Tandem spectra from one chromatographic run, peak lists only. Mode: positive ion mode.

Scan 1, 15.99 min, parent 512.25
Ion m/z    rel. int.
=====================
494.280    999
493.312    870
480.280    66
479.356    67
476.233    51
475.323    39
464.323    46
463.315    42
462.309    205
461.257    167
460.654    37
370.170    37
338.154    174
337.119    84
336.028    89
326.033    87
325.049    48
324.002    76
297.127    91
295.918    88
294.904    88
260.218    87

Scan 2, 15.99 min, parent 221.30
Ion m/z    rel. int.
=====================
203.205    130
185.050    89
179.101    159
175.162    80
165.072    24
163.041    36
160.995    999
159.153    27
150.957    23
145.110    34
135.029    27
133.096    101
125.091    23
121.093    35
119.008    56
90.979     43

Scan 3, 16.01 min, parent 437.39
Ion m/z    rel. int.
=====================
428.252    43
418.934    84
413.804    34
409.337    41
407.275    132
405.212    77
404.327    82
401.118    35
392.350    37
391.056    78
379.861    39
377.371    63
370.722    34
369.164    62
365.189    36
347.346    31
306.858    47
306.100    36
304.269    207
303.176    999
276.812    34
201.153    42

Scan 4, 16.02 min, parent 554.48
Ion m/z    rel. int.
=====================
537.268    212
536.339    999
535.658    50
522.155    40
518.327    36
517.269    25
508.069    23
494.176    77
479.227    20
476.224    34
466.384    105
448.260    45
440.203    20
410.101    151
397.127    34
396.228    23
295.250    34

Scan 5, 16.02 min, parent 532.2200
Ion m/z    rel. int.
=====================
514.196    647
513.269    268
503.122    48
502.329    66
500.216    999
487.170    151
485.318    102
482.906    46
482.046    179
472.746    39
471.550    63
469.212    59
466.806    48
463.060    93
452.743    38
441.292    69
431.306    41
429.219    52
427.268    45
423.232    49
280.311    39
260.044    169

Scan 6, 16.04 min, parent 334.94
Ion m/z    rel. int.
=====================
330.749    278
319.209    315
317.354    999
316.224    693
307.759    136
304.350    318
303.126    162
293.690    169
289.265    453
288.292    265
279.296    139
277.220    261
275.069    178
267.171    465
250.995    287
244.282    259
219.231    125
211.096    139
202.938    130
181.111    132
144.958    113
134.999    126

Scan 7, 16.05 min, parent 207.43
Ion m/z    rel. int.
=====================
193.135    79
192.101    269
190.007    56
189.146    999
185.028    84
180.139    67
178.985    279
166.159    47
165.167    372
161.008    516
152.094    65
151.041    771
148.931    231
147.061    247
145.191    139
137.106    57
133.033    358
123.128    157
118.926    79
96.915     47
94.990     68
88.924     184

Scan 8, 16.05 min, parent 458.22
Ion m/z    rel. int.
=====================
443.345    145
441.264    288
440.227    999
439.202    227
430.167    250
426.248    431
425.410    165
420.238    179
412.075    155
411.109    279
404.203    290
401.810    297
374.671    150
368.021    201
356.054    159
342.149    125
333.297    235
251.998    256
220.046    206
202.048    205
183.784    183
157.156    122

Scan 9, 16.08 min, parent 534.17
Ion m/z    rel. int.
=====================
516.160    333
515.074    765
502.194    302
501.149    999
500.228    108
484.066    49
483.102    243
474.131    76
472.289    57
471.238    25
465.201    59
446.274    96
438.213    37
412.063    23
410.236    23
274.103    24
262.009    27
260.852    58
259.953    35
241.812    21

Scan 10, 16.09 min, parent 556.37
Ion m/z    rel. int.
=====================
539.395    171
538.331    999
537.280    808
536.557    31
519.406    30
496.289    89
495.322    55
477.316    34
468.273    90
467.260    40
458.358    27
455.287    27
454.113    28
450.371    47
412.137    100
411.188    49
410.163    41
399.308    53
398.262    47
397.244    30
296.307    27
295.255    64

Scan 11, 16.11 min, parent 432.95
Ion m/z    rel. int.
=====================
426.413    245
418.457    211
417.305    999
415.264    597
414.221    939
405.343    228
400.100    438
386.904    355
385.654    209
375.245    292
364.860    450
319.194    285
317.147    230
305.961    288
297.244    303
296.219    350
295.095    184
237.208    406
236.128    180
235.128    188
209.018    210
135.069    251

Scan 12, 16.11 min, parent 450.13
Ion m/z    rel. int.
=====================
448.091    206
444.037    278
443.122    358
441.918    186
432.140    962
427.831    173
426.864    233
426.004    193
422.324    397
421.408    401
420.664    221
418.283    999
409.012    155
406.085    800
403.879    247
390.304    311
377.326    158
361.380    182
334.222    157
323.738    270
294.774    264
191.049    166

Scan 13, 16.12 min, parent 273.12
Ion m/z    rel. int.
=====================
271.296    68
263.903    58
257.229    143
256.294    116
255.220    953
254.240    755
244.854    183
243.088    66
236.922    91
231.205    215
229.141    133
228.128    96
227.015    146
217.228    56
214.917    151
213.257    171
203.019    141
199.244    264
189.173    78
188.242    60
175.116    93
100.128    999

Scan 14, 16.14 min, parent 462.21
Ion m/z    rel. int.
=====================
444.197    168
443.332    131
434.321    311
427.340    26
426.239    999
418.426    75
416.257    145
408.404    118
398.424    384
382.274    22
380.348    36
370.288    59
364.340    37
347.154    42
342.090    34
263.200    76
262.225    91
244.038    137
214.049    106
204.142    45

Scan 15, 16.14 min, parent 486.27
Ion m/z    rel. int.
=====================
467.986    149
467.097    341
459.087    195
457.181    201
454.443    345
453.676    245
445.305    695
441.674    189
440.219    117
436.116    333
427.213    136
425.100    236
423.139    322
421.126    221
399.440    318
385.273    999
384.216    218
382.975    230
357.186    249
355.998    141
308.969    219
300.714    166

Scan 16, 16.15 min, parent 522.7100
Ion m/z    rel. int.
=====================
505.365    143
504.305    999
490.487    179
486.219    100
479.186    83
478.432    205
477.574    122
476.287    338
462.553    116
461.885    140
460.133    140
458.434    111
422.117    139
420.304    121
417.674    200
378.297    135
370.376    75
369.283    96
350.415    87
328.999    95
326.041    118
221.784    76

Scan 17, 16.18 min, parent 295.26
Ion m/z    rel. int.
=====================
277.064    516
271.837    74
271.160    147
266.897    96
265.112    134
259.195    223
251.098    58
249.161    459
239.756    89
239.011    68
236.859    152
236.025    162
235.189    100
226.961    732
223.163    151
221.125    80
209.115    51
203.168    52
182.989    59
158.915    999
153.084    175
90.939     107

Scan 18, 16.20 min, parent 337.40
Ion m/z    rel. int.
=====================
327.942    135
322.062    82
319.198    999
310.767    109
305.296    551
304.335    269
301.298    211
293.330    224
290.968    210
280.349    581
279.274    237
277.279    269
271.118    92
268.782    119
265.144    77
262.181    175
249.041    104
244.234    310
243.067    532
190.981    76
129.148    261
126.935    972

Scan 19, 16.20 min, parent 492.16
Ion m/z    rel. int.
=====================
474.218    959
473.193    249
464.258    220
463.156    108
461.240    98
460.305    459
459.215    496
456.388    366
446.257    999
441.252    91
431.266    139
423.280    93
407.864    111
399.202    163
388.114    139
377.132    100
363.180    91
355.330    121
350.051    380
234.117    166
217.132    98
198.220    93

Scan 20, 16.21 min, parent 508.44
Ion m/z    rel. int.
=====================
490.377    126
478.904    28
476.317    62
475.472    24
472.375    43
462.302    28
449.063    37
448.306    999
430.226    41
424.338    75
423.461    37
407.383    30
406.262    969
278.322    740
253.056    274

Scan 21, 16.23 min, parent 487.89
Ion m/z    rel. int.
=====================
469.523    21
446.376    175
445.355    999
437.259    22
386.132    24
385.190    102
268.074    26

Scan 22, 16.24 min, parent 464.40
Ion m/z    rel. int.
=====================
446.394    161
445.690    47
436.345    270
428.280    145
427.384    44
426.311    999
418.164    88
408.246    201
400.397    59
398.275    376
392.284    53
384.447    42
380.274    25
368.040    26
349.128    61
336.131    46
263.211    47
262.107    103
245.308    25
244.159    135
213.982    239
186.150    29

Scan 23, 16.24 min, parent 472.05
Ion m/z    rel. int.
=====================
453.962    247
453.142    615
444.383    138
443.490    255
440.265    999
439.328    782
425.016    162
422.408    170
385.679    322
384.337    127
371.457    96
370.290    106
369.265    808
366.854    90
341.113    166
340.363    149
311.882    112
275.224    128
247.973    248
242.068    113
222.904    114
159.128    96

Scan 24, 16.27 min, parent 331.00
Ion m/z    rel. int.
=====================
318.231    336
317.288    207
316.150    405
313.280    935
312.046    543
309.150    182
303.322    420
302.359    441
301.366    190
298.191    999
296.673    237
287.347    277
285.152    892
280.333    397
257.233    967
255.049    190
234.138    355
231.220    370
203.072    457
197.247    308
164.153    221
108.085    347

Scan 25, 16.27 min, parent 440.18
Ion m/z    rel. int.
=====================
426.036    36
422.024    128
404.400    533
393.796    53
386.326    251
376.156    36
368.223    47
351.411    50
324.245    37
313.685    34
236.120    63
234.153    999
223.144    143
216.072    75
207.195    39
200.154    54
198.051    199
189.214    42
187.239    44
182.786    47
156.017    86
146.901    56

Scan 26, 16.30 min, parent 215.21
Ion m/z    rel. int.
=====================
200.997    48
196.970    253
195.011    21
187.117    469
182.012    36
177.018    31
173.109    371
169.005    45
167.172    91
159.944    50
158.952    999
145.088    83
141.087    478
119.008    55
95.018     25
92.996     42

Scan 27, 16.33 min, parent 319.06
Ion m/z    rel. int.
=====================
304.301    224
301.223    753
291.101    358
290.148    278
287.064    276
285.141    136
277.076    136
276.230    220
273.288    999
263.220    124
261.127    132
259.209    169
248.176    201
242.850    155
222.801    195
219.264    168
217.077    190
204.059    140
199.031    150
195.071    178
173.151    168
147.155    134

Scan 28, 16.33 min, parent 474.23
Ion m/z    rel. int.
=====================
456.695    104
455.227    256
442.325    756
441.359    999
440.667    560
428.133    85
422.764    90
413.445    76
369.196    89
348.130    64
326.166    81
314.107    125
312.060    111
293.320    71
268.329    137
224.226    187
223.232    331
220.057    88
219.051    176
218.083    232
205.965    68
200.002    71

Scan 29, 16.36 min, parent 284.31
Ion m/z    rel. int.
=====================
284.309    482
241.963    999
200.046    43
182.860    146
181.892    41
88.091     67

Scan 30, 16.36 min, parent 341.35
Ion m/z    rel. int.
=====================
332.141    138
323.140    999
317.380    247
313.245    515
309.138    173
307.236    221
297.164    145
296.183    220
295.220    512
294.175    293
285.248    170
281.206    339
279.258    149
278.007    144
273.120    539
267.049    240
261.210    194
253.072    154
204.854    209
197.213    165
182.900    208
167.017    125

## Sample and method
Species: Okeania hirsuta
Project: Cyanobacteria, Okeania hirsuta
